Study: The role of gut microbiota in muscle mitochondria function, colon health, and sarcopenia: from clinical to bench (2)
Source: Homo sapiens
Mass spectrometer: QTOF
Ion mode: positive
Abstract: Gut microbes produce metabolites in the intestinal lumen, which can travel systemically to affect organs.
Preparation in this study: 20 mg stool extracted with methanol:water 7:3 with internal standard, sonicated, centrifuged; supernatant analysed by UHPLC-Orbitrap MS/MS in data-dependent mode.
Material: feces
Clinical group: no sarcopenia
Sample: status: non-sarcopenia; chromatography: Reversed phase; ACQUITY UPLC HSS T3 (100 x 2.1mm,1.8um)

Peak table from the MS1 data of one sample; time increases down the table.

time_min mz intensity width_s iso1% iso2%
9.24 321.239 5.8e2 28 - -
9.25 277.216 5.0e2 8 - -
9.25 281.247 4.9e2 20 - -
9.25 402.394 4.1e2 4 - -
9.25 343.221 3.4e2 3 - -
9.26 501.354 6.4e2 9 - -
9.26 443.351 6.2e2 4 - -
9.27 425.340 4.0e2 3 - -
9.29 335.219 5.0e2 42 - -
9.29 299.201 4.9e2 2 - -
9.31 207.159 2.5e2 4 - -
9.33 229.141 4.0e2 41 - -
9.34 158.964 3.9e2 33 - -
9.35 532.337 6.3e2 5 - -
9.35 453.320 3.8e2 2 - -
9.36 186.118 3.0e2 7 - -
9.37 395.276 3.3e2 3 - -
9.38 457.278 3.3e2 2 - -
9.39 351.214 3.7e2 19 - -
9.40 618.426 7.7e2 3 - -
9.40 497.323 3.6e2 2 - -
9.41 207.158 3.3e2 12 - -
9.45 101.071 3.4e2 12 - -
9.45 457.277 2.9e2 4 - -
9.46 89.060 3.0e2 5 - -
9.47 223.169 7.4e2 5 - -
9.47 186.119 2.9e2 5 - -
9.49 351.213 3.5e2 8 - -
9.50 80.948 4.9e2 118 - -
9.50 295.226 3.3e2 7 - -
9.50 281.247 2.9e2 3 - -
9.51 130.159 4.8e2 218 - -
9.53 107.967 8.8e2 125 - -
9.55 501.355 3.0e2 4 - -
9.55 515.319 4.2e2 2 - -
9.56 301.141 9.1e2 5 - -
9.56 149.023 8.9e2 5 - -
9.56 279.158 7.6e2 4 - -
9.62 526.430 3.2e2 7 - -
9.63 157.974 3.6e2 5 - -
9.63 395.276 3.5e2 2 - -
9.64 341.205 3.3e2 3 - -
9.65 207.159 3.2e2 11 - -
9.68 570.915 3.0e2 10 - -
9.69 281.247 3.2e2 9 - -
9.72 526.431 3.1e2 5 - -
9.73 295.226 3.0e2 13 - -
9.74 364.281 7.9e2 2 - -
9.74 359.295 4.9e2 2 - -
9.75 324.290 8.7e2 3 - -
9.77 428.373 3.9e2 7 - -
9.77 305.245 2.9e2 9 - -
9.79 158.964 3.6e2 8 - -
9.84 429.261 4.7e2 2 - -
9.84 429.319 4.7e2 7 - -
9.84 352.246 5.5e2 2 - -
9.84 639.486 3.3e2 3 - -
9.85 265.252 5.5e2 2 - -
9.85 526.431 2.7e2 3 - -
9.86 645.501 6.3e2 4 - -
9.86 501.354 3.7e2 15 - -
9.89 140.002 2.6e2 4 - -
9.89 349.273 4.1e2 6 - -
9.90 158.964 3.8e2 42 - -
9.94 317.114 5.9e2 3 - -
9.94 732.545 2.3e2 3 - -
9.94 295.133 6.0e2 3 - -
9.94 335.219 3.3e2 8 - -
9.95 375.251 6.5e2 4 - -
9.96 592.324 6.6e2 3 - -
9.96 461.361 2.5e2 3 - -
9.97 89.060 3.1e2 4 - -
9.99 688.518 6.1e2 6 - -
10.01 645.497 3.3e2 2 - -
10.04 644.493 8.6e2 8 - -
10.04 619.396 4.0e2 2 - -
10.04 439.285 2.7e2 3 - -
10.06 94.041 5.0e2 230 - -
10.07 433.331 3.3e2 2 - -
10.07 482.405 2.4e2 5 - -
10.09 561.397 5.8e2 6 - -
10.10 207.159 3.7e2 24 - -
10.11 456.337 3.5e2 4 - -
10.13 517.370 6.5e2 7 - -
10.14 688.518 4.0e2 5 - -
10.14 658.472 3.6e2 2 - -
10.15 614.445 5.5e2 4 - -
10.15 279.231 2.7e2 5 - -
10.15 461.361 2.3e2 3 - -
10.16 195.122 3.3e2 6 - -
10.17 570.419 4.6e2 4 - -
10.17 619.400 3.0e2 2 - -
10.18 305.245 5.5e2 30 - -
10.18 408.376 4.2e2 2 - -
10.18 385.292 7.6e2 8 - -
10.18 89.060 3.7e2 7 - -
10.18 151.096 3.1e2 6 - -
10.19 430.322 3.7e2 5 - -
10.20 380.337 9.0e2 7 - -
10.20 336.312 3.5e2 5 - -
10.21 229.141 3.3e2 30 - -
10.22 341.266 4.3e2 8 - -
10.22 387.252 3.6e2 2 - -
10.22 363.310 3.4e2 4 - -
10.23 501.355 7.1e2 5 - -
10.23 443.349 3.0e2 4 - -
10.23 419.279 3.1e2 3 - -
10.26 579.273 3.3e2 2 - -
10.27 574.318 7.9e2 5 42 -
10.27 351.213 2.7e2 4 - -
10.31 610.182 3.2e2 6 - -
10.33 360.293 5.3e2 3 - -
10.33 469.329 3.0e2 4 - -
10.34 441.298 6.3e2 3 - -
10.34 336.325 5.6e2 6 - -
10.34 685.398 4.2e2 8 - -
10.34 376.319 3.4e2 2 - -
10.37 570.456 3.3e2 13 - -
10.38 300.290 6.7e2 3 - -
10.39 355.284 5.9e2 3 - -
10.40 443.348 3.2e2 4 - -
10.42 538.386 7.3e2 7 - -
10.43 570.915 2.8e2 5 - -
10.45 80.948 3.0e2 6 - -
10.47 550.256 5.2e2 2 - -
10.48 600.416 3.9e2 4 - -
10.48 501.354 5.5e2 10 - -
10.48 319.224 3.7e2 4 - -
10.48 229.141 2.9e2 4 - -
10.49 443.347 3.3e2 8 - -
10.50 429.328 4.2e2 22 - -
10.51 279.232 4.7e2 24 - -
10.51 429.332 3.6e2 4 - -
10.52 746.561 4.6e2 6 - -
10.52 433.330 3.3e2 6 - -
10.52 295.227 2.9e2 3 - -
10.53 455.313 4.0e2 6 - -
10.55 355.284 3.8e2 2 - -
10.56 427.303 6.4e2 3 - -
10.58 702.535 8.0e2 9 56 -
10.58 336.325 3.8e2 6 - -
10.59 615.486 7.8e2 10 - -
10.61 352.321 7.2e2 5 - -
10.62 659.512 5.5e2 11 - -
10.63 374.303 6.6e2 5 - -
10.63 228.129 3.2e2 5 - -
10.63 575.412 8.5e2 8 - -
10.64 619.435 9.6e2 7 - -
10.64 327.201 3.5e2 6 - -
10.65 618.426 9.1e2 6 - -
10.66 207.159 2.9e2 5 - -
10.68 488.364 6.0e2 8 - -
10.69 239.148 4.6e2 20 - -
10.70 602.432 3.6e2 2 - -
10.72 158.964 3.1e2 3 - -
10.73 660.292 6.9e2 15 - -
10.74 151.096 5.3e2 15 - -
10.74 89.060 4.2e2 12 - -
10.74 283.175 4.2e2 8 - -
10.77 444.338 7.4e2 10 - -
10.77 355.282 6.7e2 9 - -
10.77 195.122 5.3e2 9 - -
10.77 610.182 3.0e2 13 - -
10.77 228.129 2.7e2 4 - -
10.78 350.326 9.5e2 6 - -
10.78 377.326 6.1e2 9 - -
10.82 205.143 5.1e2 25 - -
10.82 594.281 3.8e2 2 - -
10.85 424.363 3.9e2 19 - -
10.88 616.410 4.3e2 3 61 -
10.89 181.122 7.8e2 4 - -
10.89 615.402 3.6e2 3 - -
10.90 207.158 2.9e2 7 - -
10.90 362.342 2.9e2 3 - -
10.91 618.425 2.9e2 6 - -
10.93 548.299 7.7e2 3 - -
10.99 394.333 9.5e2 2 - -
10.99 659.286 9.1e2 3 - -
10.99 445.367 3.1e2 4 - -
11.00 429.334 5.9e2 8 - -
11.00 427.356 3.2e2 3 - -
11.01 664.456 3.1e2 4 - -
11.03 435.289 7.7e2 3 - -
11.04 599.408 8.4e2 5 - -
11.04 353.266 5.2e2 3 - -
11.04 616.410 4.0e2 5 - -
11.04 531.385 3.7e2 3 - -
11.05 685.434 5.8e2 6 - -
11.05 379.282 4.8e2 3 - -
11.05 615.404 2.9e2 3 - -
11.07 158.964 3.2e2 14 - -
11.09 107.967 3.0e2 4 - -
11.10 429.334 6.0e2 8 - -
11.10 427.357 4.6e2 9 - -
11.10 598.400 3.7e2 4 - -
11.10 658.508 3.6e2 18 - -
11.12 610.183 4.3e2 4 - -
11.12 459.347 4.2e2 5 - -
11.12 629.500 4.0e2 9 - -
11.12 716.550 3.4e2 3 - -
11.12 556.441 3.3e2 9 - -
11.15 181.123 8.4e2 4 - -
11.15 672.524 6.5e2 9 - -
11.15 185.115 5.4e2 7 - -
11.15 394.352 4.4e2 25 - -
11.16 512.415 3.7e2 16 - -
11.16 424.363 2.9e2 5 - -
11.17 468.389 4.0e2 21 - -
11.17 589.427 3.1e2 8 - -
11.17 497.423 5.9e2 11 - -
11.19 94.041 4.1e2 17 - -
11.20 297.278 4.3e2 2 - -
11.20 239.149 4.0e2 10 - -
11.22 453.398 6.1e2 10 - -
11.22 379.282 4.9e2 2 - -
11.22 685.434 3.8e2 4 - -
11.24 600.466 3.0e2 13 - -
11.25 541.450 5.8e2 12 - -
11.25 545.401 4.2e2 12 - -
11.26 616.410 3.3e2 3 - -
11.27 599.408 4.6e2 6 - -
11.27 501.375 8.2e2 11 - -
11.28 195.122 4.0e2 17 - -
11.28 151.096 3.0e2 9 - -
11.30 364.342 4.3e2 10 - -
11.30 424.363 2.3e2 4 - -
11.31 369.298 4.1e2 5 - -
11.31 391.341 3.4e2 6 - -
11.31 89.060 3.0e2 6 - -
11.35 109.102 3.2e2 3 - -
11.36 217.195 9.3e2 4 - -
11.36 147.117 6.4e2 3 - -
11.36 203.180 5.9e2 3 - -
11.37 207.174 5.5e2 3 - -
11.39 87.044 5.9e2 18 - -
11.41 226.180 5.6e2 3 - -
11.42 591.259 6.0e2 3 - -
11.44 205.143 2.9e2 7 - -
11.46 328.321 4.6e2 3 - -
11.46 415.319 3.1e2 2 - -
11.49 399.308 3.5e2 3 - -
11.51 468.389 3.0e2 5 - -
11.52 417.336 3.8e2 4 - -
11.54 512.415 3.0e2 11 - -
11.55 165.090 5.5e2 3 - -
11.56 425.304 3.5e2 5 - -
11.56 425.377 9.3e2 4 31 -
11.56 228.196 4.8e2 3 - -
11.56 447.286 4.7e2 4 - -
11.56 455.331 4.3e2 4 - -
11.56 408.308 3.0e2 2 - -
11.57 675.675 8.4e2 4 38 -
11.57 529.888 2.9e2 14 - -
11.60 455.313 3.6e2 2 - -
11.61 87.044 3.3e2 3 - -
11.64 1058.667 3.3e2 4 - -
11.69 94.041 4.0e2 34 - -
11.71 501.374 3.1e2 5 - -
11.72 685.434 8.8e2 6 41 -
11.72 597.447 4.2e2 10 - -
11.72 413.324 2.9e2 5 - -
11.76 664.456 4.1e2 16 - -
11.76 429.335 6.9e2 4 - -
11.77 540.446 3.7e2 5 - -
11.82 686.439 2.5e2 2 - -
11.85 443.339 3.3e2 6 - -
11.88 614.482 3.1e2 17 - -
11.91 469.328 7.8e2 14 - -
11.91 87.044 3.6e2 10 - -
11.94 429.335 5.7e2 9 - -
12.00 695.521 9.0e2 6 44 -
12.00 673.538 4.0e2 8 - -
12.01 158.964 4.1e2 54 - -
12.04 457.349 3.4e2 5 - -
12.05 570.915 5.8e2 4 - -
12.06 443.334 4.6e2 13 - -
12.06 229.141 3.9e2 3 - -
12.07 685.434 6.5e2 4 - -
12.07 130.159 5.7e2 24 - -
12.07 130.108 3.9e2 2 - -
12.08 184.890 7.2e2 2 - -
12.08 244.954 6.9e2 2 - -
12.12 278.954 8.1e2 2 - -
12.14 82.998 9.4e2 2 - -
12.14 480.978 8.9e2 2 - -
12.14 578.958 8.3e2 8 - -
12.14 436.944 6.7e2 2 - -
12.14 165.051 5.7e2 2 - -
12.14 342.960 4.1e2 8 - -
12.15 354.941 7.0e2 8 - -
12.15 457.283 6.6e2 4 - -
12.15 141.040 5.2e2 2 - -
12.15 358.935 3.4e2 4 - -
12.15 514.929 3.4e2 5 - -
12.15 199.001 6.3e2 9 - -
12.15 102.969 5.3e2 10 - -
12.15 500.949 3.3e2 2 - -
12.16 315.964 7.8e2 5 - -
12.16 418.946 7.0e2 5 - -
12.16 434.922 4.8e2 4 - -
12.16 512.930 4.3e2 4 - -
12.16 812.932 4.0e2 2 - -
12.16 200.023 3.5e2 6 - -
12.16 576.935 3.5e2 2 - -
12.16 345.053 3.4e2 2 - -
12.17 590.915 7.3e2 3 - -
12.17 175.028 6.1e2 8 - -
12.18 592.909 4.0e2 2 - -
12.18 532.927 3.2e2 3 - -
12.19 187.065 7.0e2 9 - -
12.19 200.997 2.7e2 3 - -
12.19 292.910 2.4e2 2 - -
12.20 100.957 4.2e2 6 - -
12.21 356.940 8.0e2 9 - -
12.22 374.938 5.2e2 11 - -
12.24 381.297 4.8e2 10 - -
12.25 280.954 2.9e2 3 - -
12.26 344.984 6.4e2 10 - -
12.28 456.941 3.2e2 8 - -
12.28 502.972 3.0e2 3 - -
12.34 130.159 2.7e2 13 - -
12.39 193.974 2.9e2 4 - -
12.40 74.932 5.3e2 2 - -
12.40 80.948 4.3e2 5 - -
12.40 115.958 3.6e2 4 - -
12.40 205.143 3.5e2 14 - -
12.40 186.118 3.2e2 4 - -
12.42 107.070 5.8e2 16 - -
12.43 89.060 5.0e2 19 - -
12.44 87.044 8.0e2 15 - -
12.48 338.967 4.1e2 5 - -
12.49 262.981 4.0e2 6 - -
12.51 80.948 2.7e2 2 - -
12.52 104.993 6.9e2 15 - -
12.52 107.967 4.6e2 16 - -
12.52 102.969 3.8e2 6 - -
12.52 74.932 2.7e2 4 - -
12.53 98.962 3.2e2 2 - -
12.55 130.159 2.6e2 3 - -
12.56 175.028 3.6e2 11 - -
12.61 94.041 4.0e2 105 - -
12.62 159.992 3.6e2 16 - -
12.62 86.061 3.1e2 3 - -
12.63 98.962 3.9e2 6 - -
12.64 157.974 5.8e2 16 - -
12.67 74.932 3.1e2 4 - -
12.83 218.974 4.4e2 14 - -
12.83 194.963 4.3e2 12 - -
12.88 87.938 6.5e2 26 - -
12.90 142.938 5.1e2 22 - -
12.92 116.438 4.4e2 30 - -
12.96 189.991 2.8e2 4 - -
12.98 74.932 2.6e2 4 - -
12.98 56.966 2.3e2 3 - -
12.99 144.982 8.6e2 36 - -
13.00 61.527 2.8e2 3 - -
13.03 218.974 2.9e2 5 - -
13.04 130.966 3.9e2 2 - -
13.04 90.936 3.2e2 12 - -
13.05 81.938 2.9e2 4 - -
13.06 218.925 4.8e2 53 - -
13.06 128.951 2.8e2 9 - -
13.07 86.061 2.3e2 5 - -
13.08 190.943 3.4e2 5 - -
13.11 146.978 4.8e2 51 - -
13.12 142.954 3.4e2 3 - -
13.13 100.076 3.0e2 4 - -
13.15 126.022 4.2e2 3 - -
13.17 104.959 2.8e2 3 - -
13.18 234.890 3.6e2 15 - -
13.19 140.951 5.0e2 23 - -
13.23 229.918 2.7e2 5 - -
13.26 56.966 2.9e2 7 - -
13.29 99.925 2.9e2 5 - -
13.32 131.974 3.0e2 3 - -
13.38 130.966 3.6e2 22 - -
13.38 234.891 3.0e2 10 - -
13.39 116.928 2.7e2 2 - -
13.40 116.437 2.7e2 5 - -
13.42 262.981 2.3e2 3 - -
13.43 158.020 3.1e2 9 - -
13.46 126.999 3.2e2 13 - -
13.46 81.070 2.7e2 4 - -
13.47 100.076 3.1e2 6 - -
13.48 61.527 3.2e2 6 - -
13.48 140.951 3.8e2 14 - -
13.48 131.974 3.6e2 35 - -
13.49 100.957 3.8e2 32 - -
13.51 217.038 2.7e2 7 - -
13.52 137.987 3.1e2 4 - -
13.54 234.889 3.3e2 3 - -
13.54 170.982 2.8e2 4 - -
13.56 130.966 4.0e2 15 - -
13.57 71.930 2.8e2 4 - -
13.57 86.061 3.0e2 6 - -
13.57 100.973 2.7e2 3 - -
13.60 116.928 3.3e2 10 - -
13.63 205.987 4.1e2 23 - -
13.63 371.941 3.2e2 2 - -
13.63 217.038 2.4e2 4 - -
